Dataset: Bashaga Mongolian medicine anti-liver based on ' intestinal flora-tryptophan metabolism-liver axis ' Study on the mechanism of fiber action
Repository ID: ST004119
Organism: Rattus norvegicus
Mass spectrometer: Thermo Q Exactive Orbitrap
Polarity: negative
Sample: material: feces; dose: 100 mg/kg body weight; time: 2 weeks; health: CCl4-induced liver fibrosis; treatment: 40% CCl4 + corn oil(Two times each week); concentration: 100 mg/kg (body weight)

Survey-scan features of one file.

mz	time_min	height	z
503.3380	7.65	1.1e5	-
259.8160	7.65	6.8e4	-
146.9600	7.65	5.0e4	-
341.2694	7.65	5.0e4	-
314.8171	7.65	4.0e4	-
579.2611	7.65	3.7e4	-
182.8958	7.65	3.1e4	-
123.8933	7.65	3.1e4	-
220.8340	7.65	2.8e4	-
211.9458	7.65	2.6e4	-
277.1443	7.68	2.2e5	-
291.1601	7.68	1.2e5	-
471.3473	7.68	9.7e4	-
497.3247	7.68	6.4e4	-
449.2907	7.68	5.7e4	-
529.3159	7.68	4.5e4	-
229.9155	7.68	4.1e4	-
332.1738	7.68	3.8e4	-
464.3459	7.68	3.6e4	-
143.9377	7.68	2.5e4	-
396.0922	7.72	3.2e5	1
371.1524	7.72	2.3e5	-
347.2224	7.72	1.9e5	-
373.2050	7.72	1.9e5	-
363.2210	7.72	1.6e5	-
340.2030	7.72	1.4e5	-
176.8359	7.72	1.1e5	-
423.1114	7.72	1.1e5	-
620.1901	7.72	1.0e5	-
434.0656	7.72	1.0e5	-
588.2530	7.72	9.8e4	-
637.1793	7.72	9.7e4	-
527.3035	7.72	9.3e4	-
432.0690	7.72	9.0e4	-
354.1501	7.72	7.5e4	-
390.1269	7.72	7.0e4	-
653.3726	7.72	6.4e4	1
416.1495	7.72	6.3e4	-
622.2320	7.72	6.1e4	-
540.3039	7.72	5.2e4	-
351.1842	7.72	4.8e4	-
534.0726	7.72	4.7e4	-
605.2419	7.72	4.4e4	-
567.3894	7.72	4.0e4	-
613.3783	7.72	3.6e4	-
196.9256	7.72	3.6e4	-
497.3478	7.72	3.3e4	-
477.3582	7.76	3.3e5	1
699.3800	7.76	3.1e5	1
564.3329	7.76	2.3e5	1
502.2938	7.76	2.2e5	1
333.2047	7.76	1.7e5	-
573.3790	7.76	1.6e5	1
491.3377	7.76	1.5e5	-
255.2321	7.76	1.1e5	-
481.2626	7.76	9.7e4	-
525.2886	7.76	6.6e4	-
455.2465	7.76	4.9e4	-
341.1954	7.76	4.5e4	-
454.3253	7.76	4.2e4	-
217.8771	7.76	3.2e4	-
335.2225	7.76	2.8e4	-
587.3225	7.79	2.0e5	-
475.3063	7.79	1.6e5	-
241.1805	7.79	8.1e4	-
188.9322	7.79	6.9e4	-
389.2367	7.79	6.6e4	-
320.8861	7.79	4.4e4	-
112.9979	7.79	3.9e4	-
314.2334	7.79	3.3e4	-
373.2380	7.79	3.2e4	-
207.9179	7.83	3.0e5	-
279.2327	7.83	1.8e5	-
580.3272	7.83	1.4e5	-
323.2226	7.83	1.3e5	-
445.3324	7.83	9.1e4	-
539.3037	7.83	7.0e4	-
448.2833	7.83	6.6e4	-
481.2987	7.83	5.7e4	-
297.8269	7.83	5.4e4	-
262.8581	7.83	4.3e4	-
427.2846	7.83	3.8e4	-
187.9279	7.83	3.5e4	-
494.3204	7.83	3.0e4	-
401.0877	7.83	2.9e4	-
435.3113	7.83	2.7e4	-
519.3684	7.83	2.4e4	-
537.3250	7.87	3.2e5	1
339.2148	7.87	7.0e4	-
190.0137	7.87	4.2e4	-
608.3177	7.90	5.0e5	1
530.3015	7.90	3.3e5	-
612.2601	7.90	3.0e5	1
640.2546	7.90	1.7e5	-
590.3457	7.90	1.5e5	-
374.2438	7.90	3.6e4	-
477.2851	7.90	3.0e4	-
334.8633	7.90	2.6e4	-
315.2539	7.94	1.6e5	-
469.2958	7.94	8.8e4	-
244.8965	7.94	8.4e4	-
621.4361	7.94	5.1e4	-
505.3166	7.94	4.9e4	-
291.1964	7.98	2.8e5	-
247.8921	7.98	2.2e5	-
255.8218	7.98	1.9e5	-
257.8189	7.98	1.9e5	-
207.8360	7.98	1.8e5	-
205.8389	7.98	1.5e5	-
246.8949	7.98	7.0e4	-
435.0748	7.98	6.4e4	-
245.9028	7.98	5.8e4	-
551.3949	7.98	5.0e4	-
439.2846	7.98	4.9e4	-
257.2120	7.98	4.4e4	-
478.3245	7.98	3.8e4	-
511.2728	7.98	3.5e4	-
248.9214	7.98	3.0e4	-
116.0240	7.98	2.8e4	-
460.3152	7.98	2.8e4	-
448.3513	7.98	2.8e4	-
507.3320	8.01	1.7e5	1
659.5096	8.01	1.7e5	1
453.3008	8.01	1.4e5	-
499.2732	8.01	1.1e5	-
251.8456	8.01	6.6e4	-
463.3791	8.01	6.2e4	-
163.8459	8.01	5.9e4	-
477.3050	8.01	5.8e4	-
161.8488	8.01	5.7e4	-
361.2596	8.01	5.6e4	-
247.8985	8.01	3.3e4	-
191.9312	8.01	2.9e4	-
537.3436	8.01	2.7e4	-
244.8842	8.01	2.7e4	-
244.9028	8.01	2.3e4	-
481.3531	8.05	4.8e5	1
623.3247	8.05	2.6e5	1
517.3147	8.05	1.7e5	-
548.3414	8.05	1.3e5	-
221.8418	8.05	1.2e5	-
583.3358	8.05	9.8e4	-
249.8485	8.05	8.8e4	-
303.1997	8.05	5.0e4	-
522.3339	8.05	3.2e4	-
425.2311	8.05	3.1e4	-
229.8738	8.05	3.0e4	-
211.9460	8.05	3.0e4	-
637.4314	8.05	3.0e4	-
429.2967	8.09	4.4e5	1
219.8448	8.09	1.7e5	-
125.8719	8.09	1.6e5	-
297.1527	8.09	9.5e4	-
499.3092	8.09	7.3e4	-
495.2786	8.09	6.9e4	-
425.2695	8.09	6.6e4	-
209.8331	8.09	6.1e4	-
535.3099	8.09	5.8e4	-
511.3089	8.09	4.4e4	-
379.2154	8.09	2.7e4	-
605.4419	8.09	2.6e4	-
589.2467	8.09	2.5e4	-
143.8639	8.12	4.5e5	-
224.8263	8.12	3.5e5	-
222.8292	8.12	3.4e5	-
240.9016	8.12	2.4e5	-
576.3326	8.12	2.4e5	-
578.2184	8.12	2.0e5	-
546.2814	8.12	1.9e5	-
624.3510	8.12	1.5e5	-
193.8147	8.12	1.1e5	-
563.2712	8.12	1.0e5	-
551.2999	8.12	1.0e5	-
486.3305	8.12	9.1e4	-
540.2984	8.12	9.1e4	-
540.3533	8.12	6.6e4	1
536.3695	8.12	6.4e4	-
196.8105	8.12	3.9e4	-
421.2958	8.12	3.6e4	-
492.3410	8.12	3.4e4	-
277.1808	8.12	3.2e4	-
269.9063	8.12	3.0e4	-
473.2903	8.12	2.9e4	-
760.5171	8.12	2.8e4	-
405.3007	8.16	3.5e5	1
433.3318	8.16	3.4e5	1
501.3218	8.16	3.0e5	-
601.2464	8.16	2.6e5	-
616.1575	8.16	2.5e5	-
618.1537	8.16	2.5e5	-
443.3164	8.16	1.2e5	-
226.8234	8.16	1.1e5	-
469.3320	8.16	1.0e5	-
343.2486	8.16	8.5e4	-
565.2834	8.16	8.0e4	-
564.3340	8.16	7.9e4	-
308.8637	8.16	6.3e4	-
508.3554	8.16	5.5e4	-
459.3483	8.16	5.1e4	-
477.2676	8.16	4.2e4	-
